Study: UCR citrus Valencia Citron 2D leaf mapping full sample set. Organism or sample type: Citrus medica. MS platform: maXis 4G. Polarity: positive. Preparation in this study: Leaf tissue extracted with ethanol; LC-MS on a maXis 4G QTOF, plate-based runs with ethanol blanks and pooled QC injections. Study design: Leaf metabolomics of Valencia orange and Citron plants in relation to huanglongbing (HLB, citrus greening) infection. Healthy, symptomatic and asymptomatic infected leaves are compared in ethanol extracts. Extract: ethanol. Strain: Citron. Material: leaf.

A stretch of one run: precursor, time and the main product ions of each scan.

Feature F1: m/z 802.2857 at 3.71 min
1. 799.466 <100>
2. 800.470 <50>
3. 802.282 <48>
4. 727.256 <41>
5. 754.435 <20>
6. 123.123 <18>
7. 164.972 <17>
8. 286.165 <17>
9. 639.548 <17>
10. 797.475 <16>

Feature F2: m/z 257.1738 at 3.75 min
1. 257.173 <100>
2. 196.981 <15>
3. 191.953 <13>
4. 216.004 <12>
5. 150.961 <8>
6. 155.970 <8>
7. 187.028 <7>

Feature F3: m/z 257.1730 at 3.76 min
1. 257.173 <100>
2. 133.102 <12>
3. 134.105 <10>
4. 204.058 <10>
5. 196.953 <10>
6. 110.064 <9>
7. 165.086 <8>
8. 219.017 <8>
9. 236.011 <8>
10. 202.954 <6>

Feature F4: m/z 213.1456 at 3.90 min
1. 213.148 <100>
2. 135.113 <10>
3. 200.096 <8>
4. 123.106 <7>
5. 151.052 <5>
6. 158.012 <5>
7. 153.123 <5>
8. 172.034 <4>
9. 155.034 <4>
10. 199.119 <4>

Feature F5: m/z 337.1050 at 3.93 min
1. 337.107 <100>
2. 165.112 <14>
3. 234.078 <13>
4. 335.126 <12>
5. 166.998 <12>
6. 252.027 <11>
7. 233.045 <10>
8. 224.931 <10>
9. 117.090 <9>
10. 247.067 <9>

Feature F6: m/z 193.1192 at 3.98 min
1. 193.116 <100>
2. 187.993 <21>
3. 143.077 <15>
4. 132.959 <14>
5. 175.956 <12>
6. 149.974 <12>
7. 152.995 <12>
8. 150.929 <10>
9. 174.953 <8>
10. 181.030 <7>

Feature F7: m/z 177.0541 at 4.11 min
1. 177.053 <100>
2. 141.141 <19>
3. 121.052 <13>
4. 98.973 <12>
5. 149.009 <11>
6. 149.057 <10>

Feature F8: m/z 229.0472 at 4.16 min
1. 229.049 <100>
2. 225.084 <9>
3. 207.064 <8>
4. 189.098 <7>
5. 137.095 <7>
6. 186.956 <6>
7. 111.079 <6>
8. 147.042 <5>
9. 181.946 <5>
10. 187.001 <5>

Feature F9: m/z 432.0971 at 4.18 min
1. 229.047 <100>
2. 207.065 <58>
3. 338.073 <31>
4. 253.056 <21>
5. 247.057 <16>
6. 244.052 <13>
7. 208.068 <7>
8. 206.054 <6>
9. 210.034 <4>

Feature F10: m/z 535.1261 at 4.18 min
1. 338.074 <100>
2. 253.053 <40>
3. 244.050 <25>
4. 432.093 <21>
5. 235.044 <14>
6. 178.064 <10>
7. 347.080 <9>
8. 339.071 <9>
9. 254.055 <6>
10. 179.109 <6>

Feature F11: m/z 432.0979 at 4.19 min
1. 229.047 <100>
2. 207.065 <57>
3. 338.070 <24>
4. 253.056 <12>
5. 247.061 <11>
6. 208.069 <10>
7. 244.047 <7>
8. 230.052 <7>
9. 192.038 <4>
10. 228.996 <4>

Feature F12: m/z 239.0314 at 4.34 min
1. 239.034 <100>
2. 190.958 <6>
3. 218.068 <6>
4. 192.978 <5>
5. 226.052 <4>

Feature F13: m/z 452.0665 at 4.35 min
1. 239.030 <100>
2. 217.049 <100>
3. 353.048 <31>
4. 263.040 <25>
5. 257.041 <24>
6. 202.029 <17>
7. 218.052 <16>
8. 216.038 <7>
9. 362.053 <6>
10. 295.011 <5>

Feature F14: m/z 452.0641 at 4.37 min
1. 239.031 <100>
2. 217.049 <54>
3. 263.036 <16>
4. 257.044 <16>
5. 202.025 <14>
6. 353.047 <11>
7. 218.052 <9>
8. 254.033 <7>
9. 354.063 <6>
10. 173.023 <6>

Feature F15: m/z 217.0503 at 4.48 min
1. 217.051 <100>
2. 202.025 <26>
3. 162.016 <8>
4. 162.060 <8>
5. 161.133 <7>
6. 201.980 <6>
7. 121.095 <5>
8. 174.028 <5>
9. 203.030 <5>
10. 115.068 <4>

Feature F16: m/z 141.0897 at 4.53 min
1. 141.088 <100>
2. 81.068 <49>
3. 109.065 <41>
4. 127.077 <15>
5. 122.062 <8>
6. 79.056 <8>
7. 109.044 <7>
8. 98.970 <5>

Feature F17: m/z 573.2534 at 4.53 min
1. 573.253 <100>
2. 221.059 <6>
3. 570.300 <5>
4. 165.075 <5>
5. 483.117 <4>
6. 175.145 <4>
7. 226.112 <4>
8. 375.932 <4>
9. 419.013 <4>
10. 208.978 <4>

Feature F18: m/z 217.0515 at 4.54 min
1. 169.087 <100>
2. 141.090 <65>
3. 217.051 <41>
4. 187.096 <24>
5. 201.112 <23>
6. 109.063 <17>
7. 206.085 <10>
8. 151.976 <8>
9. 158.967 <7>
10. 141.114 <6>

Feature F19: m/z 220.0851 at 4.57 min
1. 220.087 <100>
2. 170.093 <35>
3. 81.068 <34>
4. 181.051 <31>
5. 213.037 <16>
6. 178.065 <16>
7. 199.038 <15>
8. 188.073 <14>
9. 188.096 <14>
10. 197.065 <14>

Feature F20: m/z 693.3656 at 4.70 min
1. 693.372 <100>
2. 649.370 <65>
3. 445.313 <22>
4. 473.332 <15>
5. 427.300 <14>
6. 607.347 <12>
7. 352.081 <12>
8. 407.333 <11>
9. 469.188 <10>
10. 556.976 <10>

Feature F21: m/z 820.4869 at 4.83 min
1. 820.494 <100>
2. 555.410 <33>
3. 537.408 <27>
4. 127.038 <15>
5. 781.542 <15>
6. 781.454 <14>
7. 310.133 <11>
8. 538.393 <11>
9. 584.234 <11>
10. 695.945 <11>

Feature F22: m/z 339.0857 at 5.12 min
1. 339.086 <100>
2. 337.104 <64>
3. 254.016 <28>
4. 272.030 <8>
5. 227.092 <8>
6. 264.097 <7>
7. 212.042 <7>
8. 303.977 <7>
9. 316.987 <7>
10. 288.932 <6>

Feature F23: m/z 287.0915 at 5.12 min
1. 203.035 <100>
2. 287.095 <87>
3. 175.035 <12>
4. 240.057 <10>
5. 148.044 <6>
6. 159.042 <6>
7. 201.016 <5>
8. 279.104 <5>
9. 141.002 <5>
10. 253.141 <5>

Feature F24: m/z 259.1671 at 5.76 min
1. 259.165 <100>
2. 167.109 <17>
3. 241.144 <16>
4. 181.122 <15>
5. 173.072 <14>
6. 257.062 <14>
7. 223.099 <13>
8. 220.040 <12>
9. 217.039 <11>
10. 218.043 <11>

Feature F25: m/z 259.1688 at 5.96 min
1. 259.166 <100>
2. 196.111 <11>
3. 167.110 <10>
4. 241.145 <9>
5. 186.921 <9>
6. 171.077 <9>
7. 255.125 <9>
8. 219.028 <8>
9. 197.008 <8>
10. 221.910 <8>

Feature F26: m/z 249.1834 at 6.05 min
1. 249.184 <100>
2. 140.999 <9>
3. 203.036 <8>
4. 178.085 <8>
5. 140.033 <7>
6. 177.005 <7>
7. 225.013 <7>
8. 157.053 <7>
9. 180.043 <7>
10. 121.093 <6>

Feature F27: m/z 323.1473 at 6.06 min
1. 323.150 <100>
2. 234.027 <11>
3. 290.995 <11>
4. 288.951 <10>
5. 321.214 <8>
6. 154.969 <8>
7. 268.969 <7>
8. 295.003 <7>
9. 291.282 <6>
10. 283.332 <5>

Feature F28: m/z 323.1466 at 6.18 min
1. 323.145 <100>
2. 250.887 <14>
3. 312.012 <12>
4. 288.183 <11>
5. 258.884 <8>
6. 242.980 <5>

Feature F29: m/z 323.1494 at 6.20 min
1. 323.148 <100>
2. 319.031 <12>
3. 182.027 <8>
4. 258.928 <8>
5. 187.031 <7>
6. 264.958 <7>
7. 268.925 <7>
8. 89.039 <7>
9. 303.077 <6>
10. 208.936 <6>

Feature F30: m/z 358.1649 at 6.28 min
1. 358.163 <100>
2. 156.038 <17>
3. 228.058 <15>
4. 131.006 <13>
5. 293.048 <9>
6. 277.142 <9>
7. 81.074 <7>
8. 158.032 <5>
9. 79.056 <5>
10. 278.122 <4>
